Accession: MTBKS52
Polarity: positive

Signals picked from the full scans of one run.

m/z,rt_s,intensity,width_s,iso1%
338.346,971,9.8e1,18,-
336.327,972,8.0e2,3,-
319.307,972,2.0e2,4,26
620.615,972,5.5e1,7,-
600.424,972,1.6e2,7,-
599.415,972,1.2e2,4,-
594.597,973,6.2e1,4,-
617.427,973,1.0e2,7,-
585.435,974,6.7e2,3,37
567.426,974,5.9e2,3,-
568.433,974,5.6e2,3,38
584.429,974,5.0e2,3,-
601.431,974,3.4e2,3,47
583.422,974,2.3e2,3,-
613.434,974,1.2e2,4,-
640.444,974,1.0e2,4,-
630.433,974,9.5e1,3,51
144.986,974,8.1e1,63,-
367.268,974,6.5e1,3,-
565.408,974,6.2e1,3,-
566.414,974,6.1e1,4,-
552.555,976,6.8e1,24,-
594.604,977,6.3e1,14,-
538.538,977,5.4e1,11,36
608.620,978,6.6e1,20,-
336.328,979,9.3e1,4,-
607.298,979,2.3e2,4,35
606.293,979,9.7e1,4,-
622.633,979,5.3e1,10,-
568.587,980,5.5e1,20,-
338.351,981,7.0e1,5,-
931.546,982,5.4e1,3,-
580.586,984,5.9e1,24,-
606.603,986,6.2e1,15,57
550.536,987,6.4e1,15,-
813.527,989,1.2e2,4,-
324.335,992,9.9e1,4,26
929.608,992,6.9e1,3,51
324.330,993,1.0e2,4,25
610.192,993,1.2e2,10,56
101.073,996,1.5e2,86,-
618.602,996,5.5e1,18,-
279.165,1000,7.8e1,4,-
413.269,1000,9.6e2,4,-
391.288,1000,6.9e2,4,26
803.550,1000,2.5e2,4,52
149.027,1000,1.8e2,4,11
429.250,1000,8.8e1,4,-
279.161,1000,8.3e1,5,-
167.042,1000,5.9e1,5,-
414.277,1001,2.6e2,4,-
415.289,1001,6.1e1,4,-
783.579,1001,5.3e1,5,-
393.304,1002,2.8e2,3,30
594.597,1003,5.6e1,12,-
541.131,1011,1.6e2,5,47
536.171,1011,7.0e2,5,52
550.188,1011,1.3e2,5,-
557.105,1011,6.0e1,5,-
551.193,1012,7.5e1,6,57
634.624,1014,5.3e1,5,-
769.494,1017,1.0e2,2,-
931.522,1017,5.8e1,3,-
958.568,1018,3.7e2,3,-
952.607,1018,2.4e2,4,62
973.550,1018,7.8e1,5,-
1891.216,1020,1.1e2,8,-
675.680,1020,2.6e3,3,43
339.335,1020,2.1e3,2,-
338.779,1020,1.4e3,3,-
338.621,1020,5.1e2,3,-
678.688,1020,8.0e1,4,-
1893.213,1020,7.2e1,3,79
303.311,1020,7.1e1,4,-
613.488,1021,6.2e2,8,44
321.318,1021,5.6e2,4,28
1274.931,1021,2.5e2,4,81
406.334,1021,1.7e2,4,31
228.200,1021,9.9e1,4,-
1899.183,1021,6.8e1,9,-
313.339,1021,6.4e1,4,-
312.332,1022,2.9e2,4,-
1892.203,1022,1.1e2,5,-
1896.169,1023,2.2e2,8,115
1024.666,1023,1.4e2,10,64
982.656,1023,1.0e2,8,47
580.586,1023,5.9e1,8,-
959.582,1023,4.8e3,12,48
954.621,1023,1.8e3,11,52
968.638,1023,3.3e2,10,62
975.556,1023,2.9e2,13,-
567.425,1023,1.6e2,4,-
615.501,1023,8.8e1,5,-
568.437,1023,8.6e1,3,58
998.643,1023,7.2e1,9,-
980.625,1024,5.5e1,3,63
576.551,1024,5.4e1,8,-
1021.665,1024,5.4e1,7,74
958.588,1024,1.2e2,7,-
632.606,1024,5.5e1,5,-
